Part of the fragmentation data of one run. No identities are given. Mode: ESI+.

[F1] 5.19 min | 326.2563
major: 326.253 / 324.237 / 172.079. minor: 301.200 / 295.189 / 283.136 / 256.173 / 245.108 / 241.142 / 228.137 / 226.134 / 225.122 / 213.122 / 212.118 / 210.102 / 199.097 / 198.095 / 197.085 / 186.094 / 185.084 / 184.080 / 183.069 / 181.056 / 180.092 / 174.058 / 173.083 / 172.201 / 168.088 / 161.080 / 160.077 / 159.069 / 158.060 / 146.067 / 144.048 / 130.067 / 97.009.

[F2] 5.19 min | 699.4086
major: 699.399 / 553.339 / 503.253 / 407.283 / 315.111 / 211.134. minor: 697.455 / 595.380 / 555.352 / 554.333 / 504.261 / 410.315 / 409.301 / 409.176 / 408.290 / 407.157 / 391.099 / 357.186 / 349.077 / 334.138 / 333.121 / 316.119 / 310.362 / 287.119 / 245.038 / 239.167 / 212.137 / 210.016 / 207.015 / 189.156 / 187.067 / 170.052 / 169.046 / 167.007 / 103.020 / 83.054.

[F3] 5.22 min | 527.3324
major: 381.266 / 357.193 / 211.135. minor: 494.037 / 452.079 / 439.989 / 439.281 / 434.258 / 423.276 / 410.172 / 383.269 / 382.271 / 376.191 / 374.166 / 369.262 / 358.192 / 353.101 / 311.846 / 289.988 / 250.123 / 245.111 / 245.028 / 229.142 / 227.098 / 212.142 / 211.031 / 188.097 / 187.059 / 177.005 / 170.046 / 169.050 / 166.085 / 163.027 / 103.039 / 85.029 / 71.056.

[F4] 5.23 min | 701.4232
major: 699.395 / 409.293 / 315.108. minor: 697.588 / 673.438 / 661.384 / 556.364 / 555.348 / 553.340 / 531.293 / 529.267 / 504.259 / 503.251 / 413.212 / 410.305 / 408.283 / 407.280 / 397.211 / 390.304 / 385.220 / 379.139 / 375.259 / 334.132 / 333.112 / 316.110 / 297.098 / 282.814 / 272.700 / 245.048 / 239.165 / 211.190 / 211.125 / 169.048 / 152.044.

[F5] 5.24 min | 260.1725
major: 258.190 / 188.072 / 175.064 / 147.070. minor: 200.058 / 186.088 / 177.081 / 162.052 / 159.071 / 146.061.

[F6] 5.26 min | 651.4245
major: 651.415 / 649.454 / 188.105 / 153.129. minor: 599.242 / 593.668 / 579.327 / 421.245 / 419.233 / 373.155 / 370.034 / 331.172 / 324.237 / 316.184 / 312.229 / 289.163 / 289.022 / 281.101 / 246.147 / 228.985 / 225.085 / 172.145 / 171.148 / 166.094 / 157.052 / 143.039 / 133.087 / 89.055 / 87.051.

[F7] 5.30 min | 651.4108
major: 171.137 / 153.130. minor: 649.452 / 375.201 / 341.266 / 275.115 / 239.084 / 221.133 / 212.108 / 189.147 / 183.077 / 172.149 / 168.112 / 154.133 / 147.070 / 136.118 / 135.122 / 133.086 / 111.079 / 107.083 / 87.045 / 85.029 / 75.043.

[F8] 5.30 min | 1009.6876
major: 189.150 / 171.140 / 153.130. minor: 360.285 / 359.282 / 342.274 / 341.269 / 323.256 / 294.133 / 293.124 / 276.121 / 275.117 / 257.104 / 239.093 / 201.080 / 199.171 / 190.153 / 172.144 / 171.065 / 154.134 / 153.056 / 147.067 / 135.119 / 129.058 / 112.054 / 111.118 / 111.049 / 95.091.

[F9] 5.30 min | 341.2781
major: 326.213 / 325.236 / 324.226 / 245.127 / 240.142 / 228.136 / 217.104 / 212.117 / 202.091 / 198.091 / 197.093 / 188.074 / 187.092 / 184.072 / 175.067 / 172.075 / 162.060 / 160.077 / 159.071 / 158.076 / 107.096 / 83.083 / 69.076. minor: 298.208 / 256.208 / 230.124 / 186.065 / 154.133 / 144.047 / 95.091.

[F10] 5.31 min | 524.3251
major: 381.260 / 357.192 / 211.133 / 153.130. minor: 494.248 / 470.380 / 416.244 / 411.204 / 409.169 / 397.225 / 391.172 / 382.268 / 373.206 / 358.192 / 356.775 / 281.156 / 269.111 / 257.097 / 245.109 / 245.027 / 229.140 / 215.117 / 209.092 / 205.074 / 203.025 / 187.163 / 187.057 / 185.087 / 183.099 / 177.013 / 171.142 / 169.045 / 135.120 / 128.993 / 98.984 / 85.029.

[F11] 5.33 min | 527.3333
major: 382.268 / 381.261 / 357.192 / 211.132. minor: 524.621 / 415.244 / 410.183 / 409.164 / 383.277 / 375.200 / 358.192 / 340.187 / 339.177 / 333.111 / 331.141 / 329.156 / 318.215 / 314.111 / 305.130 / 270.199 / 270.011 / 263.048 / 255.117 / 246.105 / 237.148 / 213.130 / 212.136 / 211.267 / 203.082 / 187.057 / 183.106 / 181.098 / 170.043 / 169.047 / 137.132 / 115.844.

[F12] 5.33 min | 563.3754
major: 561.399 / 529.299 / 379.165 / 347.148 / 333.181 / 305.171 / 289.173 / 260.172 / 245.117 / 168.112 / 144.078 / 122.066. minor: 393.197 / 365.145 / 343.133 / 323.134 / 246.176 / 239.155 / 183.966.

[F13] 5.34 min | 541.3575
major: 539.312 / 531.840 / 507.271 / 498.294 / 449.964 / 425.230 / 423.300 / 419.244 / 395.272 / 393.265 / 371.149 / 357.186 / 344.173 / 318.158 / 305.127 / 272.120 / 267.231 / 260.179 / 258.140 / 225.144 / 211.127 / 177.114.

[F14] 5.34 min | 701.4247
major: 555.349 / 410.300 / 409.292 / 315.107 / 239.162. minor: 557.742 / 556.349 / 533.296 / 532.285 / 531.271 / 505.263 / 504.250 / 503.249 / 459.288 / 411.298 / 357.203 / 333.118 / 316.110 / 257.168 / 249.085 / 240.152 / 211.132 / 169.047 / 149.819.

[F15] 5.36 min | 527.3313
major: 381.262 / 357.185 / 211.132. minor: 505.979 / 482.246 / 443.242 / 423.279 / 382.262 / 377.996 / 363.245 / 359.199 / 358.195 / 351.245 / 329.167 / 324.212 / 315.185 / 263.120 / 229.181 / 226.953 / 214.183 / 212.138 / 187.060 / 183.007 / 177.004 / 169.047 / 167.006 / 153.121 / 145.035 / 105.067.

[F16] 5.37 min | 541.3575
major: 539.356 / 518.473 / 475.230 / 420.223 / 395.265 / 372.205 / 371.213 / 357.203 / 343.168 / 331.136 / 315.185 / 305.038 / 297.206 / 286.178 / 260.175 / 247.167 / 245.116 / 233.062 / 225.151 / 218.109 / 207.133 / 177.097 / 169.063 / 89.061. minor: 393.270 / 305.149 / 263.110 / 211.133.

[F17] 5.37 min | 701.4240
major: 555.355 / 410.297 / 409.292 / 315.108 / 211.136. minor: 697.500 / 664.564 / 580.337 / 556.352 / 555.110 / 531.268 / 525.230 / 505.271 / 504.246 / 503.253 / 412.303 / 401.195 / 398.378 / 394.115 / 375.262 / 358.281 / 357.197 / 357.099 / 352.010 / 334.118 / 333.117 / 316.114 / 313.129 / 239.165 / 229.147 / 209.119 / 188.139 / 171.075 / 169.043 / 168.037 / 163.148.

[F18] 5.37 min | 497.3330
major: 481.269 / 425.322 / 364.206 / 300.987 / 291.192 / 205.128 / 186.055 / 182.163 / 181.038 / 163.151 / 154.133 / 153.145 / 135.116 / 111.118 / 83.048.

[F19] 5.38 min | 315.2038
major: 313.234 / 295.198 / 272.208 / 245.112 / 227.097 / 200.986 / 200.108 / 189.077 / 188.081 / 186.063 / 184.070 / 175.064 / 173.082 / 172.077 / 160.077 / 159.062 / 154.022 / 147.069 / 133.045 / 132.044 / 130.066. minor: 312.219 / 187.100.

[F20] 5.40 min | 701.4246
major: 555.352 / 503.247 / 409.293 / 315.107. minor: 640.000 / 556.367 / 532.285 / 531.278 / 504.251 / 473.954 / 411.305 / 410.299 / 409.174 / 385.227 / 383.233 / 363.247 / 357.187 / 334.120 / 333.116 / 324.156 / 317.101 / 316.113 / 299.806 / 263.042 / 240.172 / 239.172 / 221.114 / 213.121 / 212.141 / 211.131 / 203.025 / 189.059 / 169.046 / 168.038 / 124.992 / 85.029.

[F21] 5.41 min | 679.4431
major: 199.171 / 181.161 / 171.140 / 163.149 / 153.130. minor: 293.132 / 290.259 / 275.114 / 257.103 / 239.094 / 217.180 / 213.076 / 201.077 / 200.175 / 189.155 / 182.166 / 172.143 / 164.153 / 163.059 / 159.067 / 157.123 / 154.131 / 153.056 / 147.066 / 139.152 / 137.060 / 136.126 / 135.118 / 129.056 / 123.116 / 121.103 / 111.113 / 111.050 / 97.065 / 85.031 / 83.089.

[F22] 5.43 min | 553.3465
major: 553.339 / 407.277 / 358.192 / 357.189 / 211.131. minor: 550.341 / 549.674 / 465.266 / 412.214 / 409.293 / 408.280 / 385.226 / 383.433 / 379.176 / 313.164 / 296.153 / 263.049 / 260.173 / 257.169 / 242.252 / 239.166 / 212.141 / 187.064 / 169.048 / 159.007.

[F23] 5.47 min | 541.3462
major: 396.304 / 395.283 / 225.147 / 187.057. minor: 497.271 / 471.265 / 451.237 / 441.673 / 371.210 / 368.244 / 357.194 / 302.172 / 278.190 / 274.206 / 267.305 / 223.166 / 212.145 / 211.133 / 134.998.

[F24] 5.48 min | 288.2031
major: 286.182 / 186.057 / 175.064 / 174.059 / 172.077 / 159.073. minor: 285.316 / 212.098 / 201.073 / 200.071 / 198.087 / 190.086 / 189.083 / 188.066 / 187.060 / 185.078 / 184.075 / 179.105 / 176.069 / 157.187 / 147.069 / 146.063 / 142.072 / 115.063.

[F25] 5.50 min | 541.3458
major: 395.281 / 371.205 / 357.191 / 225.144 / 211.131. minor: 497.271 / 487.342 / 479.284 / 398.481 / 396.280 / 373.178 / 372.210 / 358.184 / 343.181 / 298.274 / 296.164 / 271.196 / 245.107 / 229.138 / 187.069 / 169.047 / 153.130.

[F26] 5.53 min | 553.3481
major: 409.299 / 407.283 / 357.189 / 211.132. minor: 551.363 / 550.869 / 535.345 / 495.907 / 448.290 / 437.197 / 414.196 / 410.307 / 409.173 / 408.287 / 385.235 / 383.203 / 358.208 / 305.138 / 268.170 / 267.153 / 239.163 / 237.031 / 229.148 / 212.120 / 199.174 / 187.057 / 173.964 / 169.054 / 163.157 / 153.126 / 137.132 / 125.106 / 123.882 / 123.004 / 116.070 / 89.061.

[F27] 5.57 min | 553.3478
major: 409.296 / 407.281 / 357.191 / 211.132. minor: 526.825 / 508.335 / 425.323 / 423.406 / 410.287 / 408.282 / 391.160 / 389.146 / 386.221 / 385.216 / 384.207 / 383.407 / 383.208 / 358.193 / 339.213 / 316.149 / 308.175 / 288.210 / 264.115 / 254.121 / 253.146 / 244.136 / 239.156 / 237.149 / 218.119 / 212.130 / 188.070 / 187.061 / 170.043 / 169.047 / 163.076 / 98.971.

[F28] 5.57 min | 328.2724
major: 326.255 / 249.095 / 186.090 / 184.075 / 159.069. minor: 301.121 / 289.119 / 271.136 / 247.127 / 245.107 / 235.102 / 231.053 / 227.097 / 221.109 / 205.038 / 197.057 / 185.077 / 174.082 / 173.087 / 172.073 / 169.056 / 168.079 / 166.998 / 162.043 / 160.072 / 158.060 / 151.117 / 135.124.

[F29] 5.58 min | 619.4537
major: 600.459 / 576.185 / 566.403 / 563.812 / 563.252 / 501.774 / 447.184 / 332.158 / 326.260.

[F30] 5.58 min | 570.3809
major: 567.274 / 553.350 / 421.297 / 379.175 / 371.223 / 285.155 / 260.172 / 239.097.

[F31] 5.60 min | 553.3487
major: 407.282 / 357.193 / 211.135. minor: 549.361 / 548.853 / 545.795 / 533.622 / 449.296 / 430.520 / 423.236 / 413.886 / 410.295 / 410.208 / 409.300 / 408.283 / 405.717 / 359.192 / 358.194 / 347.145 / 317.130 / 315.153 / 313.103 / 305.133 / 289.706 / 286.212 / 263.043 / 239.162 / 230.134 / 229.138 / 221.105 / 212.138 / 188.062 / 187.063 / 169.052 / 133.087 / 85.029.

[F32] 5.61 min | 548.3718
major: 546.362 / 545.361 / 510.581 / 490.275 / 427.219 / 409.185 / 407.285 / 389.259 / 375.190 / 358.211 / 357.194 / 331.139 / 321.237 / 315.176 / 310.205 / 305.128 / 289.142 / 288.188 / 263.122 / 259.146 / 235.102 / 211.139 / 207.015 / 189.139 / 189.016 / 179.140 / 171.143 / 163.149 / 161.135 / 154.134 / 153.124 / 137.132 / 133.101 / 106.070 / 95.085. minor: 242.163.

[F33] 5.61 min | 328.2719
major: 326.247 / 271.127 / 253.120 / 203.098 / 185.081 / 184.080 / 159.069. minor: 326.382 / 313.108 / 289.142 / 274.144 / 273.142 / 249.096 / 245.108 / 235.112 / 228.156 / 198.088 / 189.042 / 187.093 / 186.100 / 185.006 / 183.069 / 176.996 / 173.090 / 172.080 / 158.060 / 154.031 / 144.048 / 107.084 / 83.048.

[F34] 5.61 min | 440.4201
major: 340.323 / 283.268. minor: 422.398 / 366.336 / 341.336 / 337.098 / 322.083 / 309.318 / 302.174 / 301.299 / 300.289 / 294.051 / 284.269 / 283.801 / 220.206 / 211.144 / 140.066 / 128.104.

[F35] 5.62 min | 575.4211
major: 575.416 / 379.169. minor: 407.221 / 406.231 / 395.066 / 393.219 / 381.190 / 380.181 / 286.179 / 261.161 / 233.116 / 177.039 / 175.059 / 156.071 / 123.005 / 122.066 / 104.995 / 102.071.

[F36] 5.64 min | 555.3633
major: 553.336 / 409.293 / 407.277 / 357.191 / 237.151 / 211.133. minor: 553.709 / 536.777 / 528.260 / 498.381 / 465.306 / 433.779 / 411.291 / 410.306 / 408.291 / 391.286 / 386.221 / 385.229 / 383.201 / 358.195 / 331.253 / 286.179 / 279.159 / 272.215 / 270.204 / 240.176 / 239.167 / 238.151 / 233.120 / 220.035 / 213.177 / 212.139 / 187.063 / 185.110 / 169.050 / 167.089.

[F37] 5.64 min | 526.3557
major: 523.349 / 509.327 / 313.186 / 312.149 / 301.143 / 246.076 / 242.152 / 153.130 / 137.132 / 107.037.

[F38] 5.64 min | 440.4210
major: 340.322 / 300.295 / 283.265. minor: 384.332 / 341.329 / 328.220 / 326.294 / 301.309 / 285.273 / 284.265 / 202.182 / 139.117.

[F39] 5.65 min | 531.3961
major: 531.388 / 199.171 / 181.162 / 163.150 / 153.131. minor: 419.297 / 383.033 / 349.218 / 307.012 / 303.238 / 272.205 / 271.154 / 264.167 / 229.158 / 182.161 / 179.144 / 171.141 / 166.093 / 164.156 / 162.133 / 161.147 / 155.145 / 154.125 / 144.093 / 138.149 / 137.133 / 135.120 / 125.092 / 123.110 / 109.105 / 107.083 / 105.068 / 95.085 / 93.075 / 69.073.

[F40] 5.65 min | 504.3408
major: 502.337 / 501.343 / 500.803 / 406.217 / 320.151 / 319.142 / 286.196 / 263.980.

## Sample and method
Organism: Pseudomonas aeruginosa
MS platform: microTOF LC
Strain: PA14
Extract: ethyl acetate/methanol
Genotype: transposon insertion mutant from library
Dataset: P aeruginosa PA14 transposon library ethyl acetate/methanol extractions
